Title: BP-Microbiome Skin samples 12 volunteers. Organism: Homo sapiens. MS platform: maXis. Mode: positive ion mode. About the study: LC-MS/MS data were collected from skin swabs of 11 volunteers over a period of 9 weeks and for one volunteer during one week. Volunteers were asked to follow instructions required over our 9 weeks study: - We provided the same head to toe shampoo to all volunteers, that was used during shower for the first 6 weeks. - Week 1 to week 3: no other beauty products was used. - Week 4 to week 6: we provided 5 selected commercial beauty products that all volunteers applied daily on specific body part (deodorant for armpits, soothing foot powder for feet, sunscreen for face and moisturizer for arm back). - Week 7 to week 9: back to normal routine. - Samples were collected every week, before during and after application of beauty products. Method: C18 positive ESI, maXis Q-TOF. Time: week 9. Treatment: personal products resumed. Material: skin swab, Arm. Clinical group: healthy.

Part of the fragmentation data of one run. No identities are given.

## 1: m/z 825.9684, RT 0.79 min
> 167.0286/24
> 245.8911/22
> 263.9047/22
> 357.9117/27
> 378.7522/22
> 408.0148/27
> 478.9941/31
> 561.9123/23
> 564.8944/25
> 596.9941/21
> 647.4238/22
> 661.9966/24
> 708.0135/22
> 825.9647/100

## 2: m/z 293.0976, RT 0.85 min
> 88.0386/24
> 132.0695/34
> 133.0672/22
> 160.0614/100
> 161.0606/25
> 165.0535/33
> 165.1097/28
> 193.1278/27
> 220.9643/22
> 221.1191/60
> 244.8977/22
> 259.1578/30
> 276.1125/22
> 293.1010/61

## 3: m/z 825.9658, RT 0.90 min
> 80.9508/22
> 229.9249/20
> 232.9181/21
> 247.8931/26
> 263.9011/48
> 319.9274/25
> 358.8861/25
> 451.9549/25
> 483.2145/25
> 549.9269/22
> 585.9513/37
> 639.8632/23
> 727.0189/21
> 825.9627/100

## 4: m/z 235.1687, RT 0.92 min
> 100.9922/36
> 111.0416/28
> 146.0459/33
> 173.1206/24
> 179.1037/22
> 189.0525/41
> 198.0374/35
> 217.1145/32
> 217.1437/25
> 217.1922/29
> 217.8430/3
> 218.9624/28
> 219.1359/21
> 235.1718/100

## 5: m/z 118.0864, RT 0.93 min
> 91.0510/26
> 118.0878/100

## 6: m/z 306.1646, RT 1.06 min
> 87.0442/36
> 128.0475/31
> 129.0642/33
> 132.1001/27
> 147.0771/51
> 157.0605/36
> 165.8257/35
> 169.0462/31
> 175.0731/100
> 188.0534/27
> 243.1616/28
> 244.0428/29
> 288.1456/27
> 290.1637/37

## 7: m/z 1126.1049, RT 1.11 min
> 188.0710/36
> 205.0992/100
> 207.1078/17
> 211.0688/15
> 228.0862/17
> 231.1104/24
> 285.1334/15
> 297.0614/17
> 575.4746/19
> 660.0027/17
> 789.8271/19
> 869.9735/15
> 922.0002/40
> 929.0082/18

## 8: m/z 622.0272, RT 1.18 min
> 213.0053/35
> 227.0784/36
> 315.0674/28
> 349.9677/34
> 351.9602/40
> 359.8771/58
> 385.1193/27
> 393.0518/31
> 413.9748/29
> 475.9788/36
> 540.0050/28
> 558.9843/44
> 571.0431/40
> 622.0253/100

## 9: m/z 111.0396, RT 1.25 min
> 87.0071/49
> 88.0232/100
> 88.0803/12
> 91.0263/51
> 95.8589/11
> 99.0131/50

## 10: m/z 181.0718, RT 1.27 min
> 96.0614/40
> 97.9646/34
> 113.9682/63
> 123.0449/39
> 124.0835/33
> 136.0093/39
> 136.0742/34
> 140.9522/37
> 144.9954/37
> 149.0569/30
> 159.9668/29
> 159.9717/32
> 177.9800/30
> 181.0745/100

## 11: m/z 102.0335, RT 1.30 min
> 85.0270/100
> 88.0225/97
> 97.0306/100

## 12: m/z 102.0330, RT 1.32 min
> 76.9328/38
> 78.9422/54
> 79.0182/84
> 88.0225/100
> 97.0283/51
> 100.0315/19

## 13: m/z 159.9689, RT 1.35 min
> 90.9429/30
> 102.9696/31
> 113.9652/47
> 116.9673/32
> 124.9553/39
> 127.0439/44
> 131.0886/48
> 132.0783/30
> 141.0927/38
> 141.9523/52
> 159.9722/100

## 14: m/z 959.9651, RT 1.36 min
> 402.0291/47
> 602.9239/37
> 679.1839/47
> 693.9403/31
> 705.9209/47
> 709.8454/37
> 711.9814/50
> 716.9390/34
> 731.5278/55
> 741.9796/36
> 815.0255/53
> 903.5840/40
> 957.9938/92
> 959.9534/100

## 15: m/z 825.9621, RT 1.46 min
> 183.1030/22
> 228.1040/29
> 249.0492/22
> 254.9218/20
> 263.8985/22
> 269.1210/24
> 316.9403/21
> 469.9151/26
> 517.0728/22
> 590.0531/22
> 694.0503/22
> 759.1896/21
> 821.9998/19
> 825.9634/100

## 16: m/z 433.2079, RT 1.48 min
> 123.0382/38
> 146.0553/48
> 159.0910/31
> 188.0703/91
> 189.0660/44
> 205.0991/100
> 217.8692/36
> 227.0798/48
> 282.1534/51
> 304.9453/34
> 313.2246/44
> 315.1133/39
> 385.0060/56
> 408.1869/46

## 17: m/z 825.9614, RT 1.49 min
> 173.0185/18
> 197.0760/21
> 211.0369/19
> 261.9073/22
> 266.8690/23
> 335.9057/17
> 393.0596/21
> 406.8786/22
> 445.9398/19
> 581.9404/17
> 583.9285/20
> 658.9047/20
> 693.9645/18
> 825.9662/100

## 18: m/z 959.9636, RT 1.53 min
> 114.1040/58
> 188.0723/54
> 351.9937/38
> 357.9074/46
> 405.9128/55
> 448.9885/54
> 535.0870/56
> 555.0618/37
> 711.9390/44
> 792.4153/54
> 840.7123/36
> 868.6482/39
> 957.9925/67
> 959.9664/100

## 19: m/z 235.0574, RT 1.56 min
> 152.0840/41
> 155.0698/47
> 165.1810/6
> 166.0791/23
> 173.0865/53
> 188.0505/48
> 207.0447/65
> 210.9590/61
> 212.0113/44
> 216.9869/41
> 218.1099/54
> 219.0533/51
> 235.0579/100

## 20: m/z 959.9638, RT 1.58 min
> 167.9906/35
> 175.0325/33
> 210.0533/51
> 263.0894/37
> 301.1318/50
> 356.8927/41
> 499.1538/48
> 531.9968/44
> 555.8724/58
> 605.1176/46
> 655.8771/50
> 689.9036/46
> 816.0531/44
> 957.9894/100

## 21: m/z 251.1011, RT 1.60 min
> 114.0891/81
> 117.0963/57
> 125.0997/72
> 171.9115/38
> 176.0782/78
> 195.9057/57
> 197.1263/100

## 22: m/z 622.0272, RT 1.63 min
> 226.9107/36
> 229.1471/55
> 261.0588/38
> 283.1261/32
> 286.0605/42
> 291.9339/58
> 305.9808/50
> 329.9680/45
> 371.9656/39
> 401.8938/47
> 415.9835/44
> 436.9558/47
> 540.9987/34
> 622.0185/100

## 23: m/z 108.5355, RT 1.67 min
> 98.0137/15
> 98.5103/100

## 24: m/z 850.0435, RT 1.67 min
> 199.0905/26
> 299.9186/27
> 452.9525/25
> 460.9926/25
> 500.9985/31
> 563.9866/25
> 583.9651/36
> 660.4874/27
> 668.7333/34
> 675.9859/25
> 746.9479/26
> 755.9777/29
> 807.9951/100
> 828.0507/25

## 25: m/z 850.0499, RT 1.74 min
> 213.9812/15
> 245.9438/15
> 267.9320/20
> 276.0229/16
> 299.9251/16
> 311.0927/16
> 442.0024/18
> 471.9754/15
> 543.9792/17
> 557.1762/18
> 698.3726/24
> 807.9957/100
> 847.9561/16
> 850.0485/19

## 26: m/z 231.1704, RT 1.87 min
> 86.0991/27
> 99.9898/25
> 111.0814/19
> 114.0553/22
> 124.1211/21
> 132.0989/19
> 187.1222/17
> 188.1188/19
> 193.1250/17
> 197.1208/23
> 208.9744/25
> 210.0563/25
> 213.1099/18
> 231.1717/100

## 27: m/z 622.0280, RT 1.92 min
> 341.0886/55
> 342.1615/46
> 367.2003/40
> 393.9868/37
> 436.0881/62
> 437.1183/37
> 439.2780/42
> 463.0742/51
> 486.9056/51
> 539.9409/50
> 551.9431/53
> 558.0124/37
> 620.0410/46
> 622.0297/100

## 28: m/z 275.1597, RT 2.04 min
> 128.1059/43
> 134.0458/46
> 147.0757/69
> 182.0607/54
> 184.0726/46
> 185.0719/43
> 188.0718/100
> 216.0801/46
> 231.0498/47
> 231.1117/46
> 236.1236/53
> 237.9017/44
> 257.1527/100
> 275.1616/54

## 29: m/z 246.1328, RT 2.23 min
> 102.0568/33
> 119.0947/27
> 122.1051/33
> 132.0282/83
> 152.1160/32
> 152.9483/31
> 153.0614/26
> 157.0617/26
> 169.0824/27
> 195.0997/25
> 200.1283/36
> 209.1591/36
> 211.1122/36
> 246.1316/100

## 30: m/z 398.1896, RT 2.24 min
> 129.1002/28
> 156.0443/28
> 161.0681/28
> 167.0702/100
> 191.0778/35
> 201.1266/29
> 241.1169/41
> 301.1044/33
> 318.0599/38
> 346.1331/29
> 352.1917/37
> 352.2215/31
> 370.1774/35
> 398.1921/64

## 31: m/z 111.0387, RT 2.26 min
> 78.2918/17
> 87.0066/30
> 88.0205/17
> 90.8557/13
> 98.5113/100
> 99.0141/27
> 99.5309/29
> 100.5133/42
> 101.6786/19
> 108.5441/24

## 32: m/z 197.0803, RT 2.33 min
> 96.0634/72
> 111.0814/69
> 125.0641/70
> 127.1112/22
> 137.0988/71
> 151.0398/100
> 151.0709/54
> 179.0648/54
> 185.0261/44

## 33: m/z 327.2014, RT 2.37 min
> 89.0590/30
> 117.0965/37
> 133.0856/59
> 137.0570/35
> 146.0651/29
> 153.0886/28
> 162.0536/33
> 167.0671/32
> 170.1206/30
> 215.1346/28
> 248.1250/33
> 264.0806/34
> 269.1507/28
> 327.2047/100

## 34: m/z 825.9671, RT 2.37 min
> 215.1113/18
> 223.1268/19
> 228.9067/21
> 282.0937/26
> 282.9190/18
> 288.1375/26
> 361.1042/21
> 471.9070/25
> 501.1531/24
> 501.1889/25
> 503.3827/19
> 623.0842/19
> 669.0840/20
> 825.9725/100

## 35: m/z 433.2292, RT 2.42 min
> 120.0817/45
> 137.0989/50
> 149.1031/43
> 175.0694/52
> 181.0519/54
> 184.1349/52
> 209.0837/62
> 217.0926/44
> 218.9888/58
> 257.1380/100
> 302.1288/45
> 302.1644/46
> 417.1807/55
> 433.2284/82

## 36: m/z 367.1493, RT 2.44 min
> 122.0788/57
> 131.0841/65
> 136.0743/46
> 139.0482/100
> 173.1206/46
> 175.0721/48
> 207.0592/46
> 213.1070/59
> 253.1129/62
> 283.0928/48
> 323.0963/51
> 333.1136/56
> 365.1286/46
> 367.1475/92

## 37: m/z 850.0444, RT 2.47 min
> 127.0865/21
> 282.1469/18
> 285.0561/18
> 295.0501/19
> 361.0548/18
> 413.1543/21
> 451.9760/25
> 524.1672/21
> 547.0405/21
> 563.9663/25
> 661.5203/21
> 807.9956/100
> 808.9913/22
> 850.0443/29

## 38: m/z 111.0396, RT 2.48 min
> 88.0207/40
> 99.0127/100
> 100.0137/43
> 111.0416/22

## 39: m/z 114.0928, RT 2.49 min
> 84.9006/5
> 102.0257/63
> 114.0915/100

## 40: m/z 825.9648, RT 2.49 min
> 181.0404/27
> 199.0652/28
> 256.9161/26
> 265.9316/25
> 276.1686/25
> 297.9565/28
> 326.1444/29
> 469.9052/28
> 563.9543/25
> 649.0837/27
> 694.9365/28
> 716.8069/26
> 804.2002/27
> 825.9622/100

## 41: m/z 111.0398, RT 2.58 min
> 88.0207/83
> 93.0786/100
> 99.1389/26

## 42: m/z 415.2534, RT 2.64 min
> 89.0601/100
> 128.9196/41
> 133.0868/72
> 134.0902/32
> 155.1220/35
> 171.1125/35
> 176.1022/34
> 202.1093/99
> 209.1643/33
> 245.1933/44
> 355.1377/47
> 356.2063/38
> 385.4163/38
> 413.1385/34

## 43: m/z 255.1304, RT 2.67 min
> 107.0848/22
> 135.1137/23
> 159.1414/25
> 175.0986/27
> 177.0479/33
> 183.1060/29
> 193.0450/21
> 195.0973/100
> 216.0600/30
> 236.1423/30
> 237.2250/25
> 239.1584/42
> 246.0689/32
> 255.1275/39

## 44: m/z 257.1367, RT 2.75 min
> 83.0461/15
> 111.0797/16
> 127.8721/17
> 135.1159/21
> 141.0892/22
> 165.1275/19
> 179.1250/16
> 180.1081/16
> 195.0359/18
> 197.0835/17
> 213.0461/20
> 240.1343/20
> 240.2318/20
> 257.1350/100

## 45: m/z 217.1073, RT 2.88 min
> 101.0581/4
> 111.0466/21
> 125.0975/21
> 135.1159/15
> 155.0724/19
> 157.1015/3
> 160.9772/25
> 166.0920/14
> 173.0806/11
> 177.0821/8
> 189.0962/23
> 199.0934/12
> 207.0735/30
> 217.1037/100

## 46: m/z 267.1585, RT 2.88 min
> 93.0690/12
> 129.0730/17
> 141.1057/16
> 182.7885/15
> 207.1393/9
> 210.0736/12
> 215.0470/10
> 223.0346/11
> 231.1557/9
> 247.1238/11
> 250.1266/16
> 251.1369/12
> 251.2030/13
> 267.1559/100

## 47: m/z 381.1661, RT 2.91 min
> 109.0314/39
> 115.0735/38
> 139.0464/35
> 147.1144/34
> 149.1031/49
> 156.0816/49
> 181.0531/68
> 207.0594/38
> 227.0695/39
> 293.9960/54
> 363.1561/48
> 364.1511/35
> 379.2184/40
> 381.1678/100

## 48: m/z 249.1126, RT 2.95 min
> 127.0686/77
> 149.1468/62
> 158.0598/64
> 161.0959/87
> 165.0995/62
> 167.0851/83
> 175.1327/100
> 176.9711/91
> 186.0877/67
> 187.0761/78
> 189.0853/81
> 201.1013/72
> 207.1050/83
> 232.0998/87

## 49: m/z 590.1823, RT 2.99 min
> 89.0627/39
> 177.0686/35
> 197.0763/20
> 203.0258/18
> 221.1240/19
> 255.0523/21
> 287.0819/61
> 301.1033/29
> 306.0507/16
> 503.3203/20
> 556.1216/16
> 573.1546/100
> 574.1459/19
> 574.1791/38

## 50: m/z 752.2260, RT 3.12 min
> 116.0768/19
> 169.0927/19
> 177.0676/56
> 189.0497/20
> 225.0013/24
> 281.1727/23
> 287.0827/21
> 327.0855/22
> 336.1391/22
> 539.1463/26
> 706.2067/23
> 711.9650/33
> 735.1914/100
> 750.4297/20

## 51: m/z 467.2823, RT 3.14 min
> 121.0421/73
> 133.0844/68
> 137.0593/66
> 140.0615/67
> 177.1135/67
> 195.1202/91
> 239.1476/77
> 241.1046/100
> 283.1741/79
> 327.1989/100
> 347.1844/68
> 390.2392/67
> 391.2003/68
> 393.2008/62

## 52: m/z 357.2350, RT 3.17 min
> 76.0756/59
> 90.0616/56
> 102.0619/66
> 124.0791/59
> 133.0855/100
> 144.0753/60
> 146.0963/69
> 163.0749/69
> 165.1174/56
> 171.1411/55
> 200.1721/67
> 221.0795/55
> 263.0800/58
> 331.2152/58

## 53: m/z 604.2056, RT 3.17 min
> 139.0752/19
> 153.0492/19
> 167.0722/20
> 177.0637/18
> 197.0818/21
> 239.1239/18
> 246.0750/24
> 263.0785/45
> 331.1175/20
> 415.1645/36
> 433.1746/19
> 440.1458/18
> 602.0657/20
> 604.2059/100

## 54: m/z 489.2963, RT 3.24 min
> 110.0383/62
> 132.9296/62
> 133.0856/98
> 153.0557/88
> 173.1310/82
> 239.1511/66
> 283.1681/88
> 300.2035/80
> 327.2042/100
> 336.7079/68
> 435.2166/62
> 456.2504/62
> 456.7388/63
> 471.2332/73

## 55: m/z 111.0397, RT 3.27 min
> 87.0035/100
> 97.0343/88
> 100.0336/93

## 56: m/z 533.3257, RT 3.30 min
> 133.0876/75
> 153.0556/70
> 195.1225/100
> 283.1770/59
> 300.1970/59
> 314.6764/42
> 321.0203/43
> 327.2585/41
> 349.1820/53
> 358.7184/43
> 394.2318/46
> 479.2542/51
> 508.8029/42
> 523.2703/55

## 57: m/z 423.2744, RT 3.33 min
> 89.0616/39
> 133.1154/40
> 144.0706/36
> 177.1153/35
> 199.1235/40
> 224.0988/39
> 254.1390/41
> 309.1848/34
> 318.2090/38
> 340.7179/41
> 370.7439/34
> 406.2506/100
> 415.2672/37
> 423.2746/44

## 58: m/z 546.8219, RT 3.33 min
> 124.1013/7
> 153.0542/10
> 181.0501/100
> 182.0529/28
> 185.0815/36
> 199.0595/9
> 275.0881/8
> 276.1025/7
> 326.0948/14
> 343.1076/8
> 344.1649/7
> 344.2165/9
> 532.3184/7
> 538.6667/8

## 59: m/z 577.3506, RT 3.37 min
> 153.0554/61
> 195.1277/58
> 239.1500/47
> 283.1725/45
> 305.1560/55
> 327.2017/100
> 329.1620/60
> 479.2568/45
> 480.2513/45
> 505.2539/51
> 552.8226/52
> 567.3040/51
> 569.3061/71
> 574.7166/45

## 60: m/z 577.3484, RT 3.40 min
> 109.0265/72
> 128.0654/73
> 197.0826/86
> 283.1729/74
> 284.7205/65
> 300.2014/96
> 327.2016/100
> 344.2253/81
> 389.7325/73
> 391.1982/68
> 435.2123/77
> 437.2318/79
> 523.2751/88
> 554.6641/67

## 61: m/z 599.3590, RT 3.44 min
> 87.0406/50
> 152.0794/50
> 153.0548/63
> 239.1498/100
> 283.1800/55
> 300.2061/82
> 344.2293/98
> 349.1915/51
> 388.2600/72
> 416.2314/51
> 435.2292/52
> 437.2428/50
> 574.8301/66
> 575.3378/50

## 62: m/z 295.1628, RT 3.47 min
> 87.0462/58
> 99.0420/57
> 143.1154/69
> 164.0718/58
> 165.0536/70
> 203.1270/71
> 211.1528/60
> 221.1201/88
> 222.1273/61
> 259.1483/59
> 259.2092/65
> 277.1490/100
> 278.1744/58
> 295.1669/62

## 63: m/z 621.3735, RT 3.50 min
> 133.0834/69
> 153.0581/100
> 177.1179/62
> 211.0923/68
> 212.1536/86
> 222.1452/56
> 248.9275/56
> 286.1686/55
> 372.2347/57
> 399.2368/67
> 479.2385/67
> 479.2947/58
> 480.2570/61
> 589.3593/60

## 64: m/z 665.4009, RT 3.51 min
> 153.0537/77
> 199.1863/44
> 235.1050/45
> 256.1730/49
> 271.1768/57
> 283.1691/66
> 328.2015/43
> 335.1863/100
> 393.2181/81
> 427.2130/51
> 501.2341/51
> 581.3338/48
> 632.8535/45
> 663.2252/45

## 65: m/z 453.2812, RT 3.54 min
> 173.0922/77
> 211.1271/60
> 217.0959/51
> 228.1167/56
> 251.1248/51
> 281.9873/61
> 289.1527/49
> 303.1021/55
> 328.1909/56
> 399.1910/53
> 435.2424/52
> 445.2361/56
> 451.2635/100
> 453.2861/78

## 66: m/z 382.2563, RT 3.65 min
> 123.0451/27
> 139.0448/27
> 165.0690/28
> 165.0894/24
> 170.0974/27
> 215.1329/29
> 279.0771/24
> 290.2141/37
> 325.1741/30
> 341.2211/24
> 362.2652/25
> 364.2391/26
> 380.2188/25
> 382.2566/100

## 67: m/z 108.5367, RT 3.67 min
> 87.2151/3
> 96.0090/26
> 98.5105/100

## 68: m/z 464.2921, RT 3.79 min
> 101.0662/76
> 131.0478/97
> 133.0673/81
> 137.0617/79
> 166.0870/84
> 173.0240/81
> 179.1091/74
> 221.1358/78
> 226.0464/76
> 238.1291/91
> 239.1456/77
> 317.1107/77
> 459.3090/100
> 461.2751/80

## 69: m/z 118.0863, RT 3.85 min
> 107.0191/19
> 118.0866/100

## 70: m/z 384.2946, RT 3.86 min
> 149.0960/57
> 153.0961/78
> 159.1187/50
> 215.0706/66
> 234.1853/49
> 261.1910/60
> 295.0881/50
> 321.1629/60
> 329.2035/55
> 331.2445/50
> 339.2118/57
> 349.1544/61
> 367.1664/70
> 367.2678/100

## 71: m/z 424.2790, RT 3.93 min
> 107.0901/23
> 110.0740/29
> 115.0768/25
> 157.0918/24
> 179.1119/25
> 193.0839/24
> 205.1274/19
> 213.1131/20
> 231.1195/30
> 232.1304/20
> 315.0999/21
> 359.2183/20
> 378.2799/34
> 424.2814/100

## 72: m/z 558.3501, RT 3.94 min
> 102.0640/38
> 119.0862/39
> 147.1122/42
> 183.1088/43
> 201.1551/43
> 210.1448/46
> 215.1309/85
> 259.1485/100
> 295.7135/46
> 309.1890/66
> 349.1583/44
> 493.2742/45
> 521.1232/39
> 524.3228/39

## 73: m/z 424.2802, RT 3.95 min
> 110.0427/34
> 116.0813/28
> 133.0811/31
> 145.0675/38
> 177.1115/28
> 213.1092/47
> 231.1229/40
> 270.8300/36
> 287.0942/33
> 378.2769/27
> 387.2280/41
> 389.1959/27
> 407.2085/33
> 424.2798/100

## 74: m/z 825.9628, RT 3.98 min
> 161.1013/62
> 175.0357/66
> 175.1172/55
> 176.0418/59
> 207.0654/100
> 227.1330/57
> 295.1089/59
> 327.1115/55
> 409.2291/60
> 425.2680/55
> 433.1548/73
> 559.2868/57
> 669.7487/55
> 823.9912/61

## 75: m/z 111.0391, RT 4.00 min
> 86.9999/30
> 90.5227/50
> 98.5115/100
> 107.5154/20

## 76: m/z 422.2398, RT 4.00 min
> 121.0664/38
> 135.0839/42
> 199.0967/48
> 204.0812/37
> 217.0970/38
> 223.0975/41
> 239.1428/40
> 239.1920/45
> 241.1452/45
> 284.1145/38
> 284.1379/38
> 373.0601/40
> 387.2039/100
> 388.2202/42

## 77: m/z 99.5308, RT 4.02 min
> 88.0220/60
> 97.0305/100

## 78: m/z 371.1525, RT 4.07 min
> 109.0647/49
> 139.0612/49
> 151.1175/71
> 164.1091/46
> 165.0792/100
> 167.0723/50
> 173.0790/53
> 221.0916/51
> 225.1388/49
> 285.0632/52
> 345.1283/45
> 367.8980/49
> 369.1306/47
> 371.1570/62

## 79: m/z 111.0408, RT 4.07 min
> 88.0208/47
> 90.5281/60
> 98.5111/100
> 99.5302/66
> 102.0318/48
> 107.5173/54
> 108.5629/13
> 109.0377/51

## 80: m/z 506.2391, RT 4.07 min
> 87.0796/52
> 89.0590/59
> 114.1000/52
> 141.0563/49
> 163.0625/52
> 165.0894/47
> 217.0928/50
> 252.1171/48
> 265.1608/48
> 301.1737/52
> 309.1525/100
> 327.1003/47
> 401.7071/48
> 451.3513/57

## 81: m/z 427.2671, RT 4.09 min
> 109.1000/25
> 160.1865/29
> 161.1339/27
> 167.1058/24
> 191.0479/25
> 219.1451/26
> 251.0522/32
> 262.1610/24
> 355.1044/24
> 370.1100/30
> 389.0782/24
> 423.3185/38
> 425.2545/25
> 427.2668/100

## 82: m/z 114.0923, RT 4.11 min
> 103.0081/28
> 114.0918/100

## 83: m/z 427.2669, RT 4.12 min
> 113.0607/27
> 124.0815/29
> 133.0835/27
> 169.0827/30
> 253.1260/27
> 259.0398/28
> 295.1498/35
> 309.1715/28
> 349.1992/40
> 375.1863/27
> 409.2771/27
> 425.2279/28
> 425.2877/43
> 427.2666/100

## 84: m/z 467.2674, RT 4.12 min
> 97.1108/41
> 183.1115/46
> 193.1200/46
> 267.1555/45
> 272.0910/41
> 274.1805/44
> 275.2316/43
> 309.2100/51
> 339.2083/42
> 397.2375/42
> 449.2629/99
> 450.2585/55
> 465.1605/49
> 467.2731/100

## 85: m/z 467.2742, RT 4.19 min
> 139.1112/20
> 188.1437/22
> 207.0995/16
> 227.0519/20
> 246.1657/18
> 251.1216/16
> 264.0743/22
> 345.1358/18
> 377.3301/18
> 415.2305/15
> 432.2695/19
> 449.2660/22
> 450.2658/16
> 467.2764/100

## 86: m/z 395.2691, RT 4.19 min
> 118.0860/100
> 140.0500/30
> 142.0615/44
> 147.0785/34
> 147.1146/34
> 178.0811/31
> 185.1427/33
> 209.1213/40
> 223.1122/33
> 244.1212/33
> 251.1846/42
> 295.6827/34
> 342.2686/38
> 360.1834/33

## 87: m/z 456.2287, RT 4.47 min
> 133.0833/30
> 139.1128/37
> 151.1077/31
> 169.1213/39
> 183.1443/35
> 211.1023/54
> 295.7064/30
> 305.1680/31
> 322.1432/35
> 401.1733/34
> 402.2531/33
> 418.2658/33
> 441.2512/30
> 456.2249/100

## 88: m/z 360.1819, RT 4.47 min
> 96.9658/50
> 105.0335/81
> 124.8977/58
> 163.0718/100
> 165.0740/44
> 228.1915/49
> 250.0923/47
> 263.1995/45
> 277.1772/46
> 307.1960/45
> 309.2027/46
> 330.7199/56
> 342.2021/43
> 345.2099/39

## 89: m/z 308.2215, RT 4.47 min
> 111.0836/39
> 117.0879/28
> 165.1277/34
> 195.0972/25
> 223.1031/26
> 229.1986/24
> 253.2017/39
> 262.2135/70
> 266.1749/34
> 266.9117/49
> 282.3075/28
> 289.2169/47
> 293.1720/24
> 308.2200/100

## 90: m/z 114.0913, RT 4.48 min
> 113.0703/16
> 114.0533/18
> 114.0908/100
> 114.1510/3

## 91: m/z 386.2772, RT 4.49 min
> 95.0918/58
> 145.0986/44
> 155.1073/66
> 165.0537/46
> 182.0880/73
> 185.1210/52
> 189.1333/46
> 218.1068/61
> 225.0852/56
> 291.2487/42
> 357.1539/50
> 367.1359/60
> 369.1422/41
> 386.2820/100
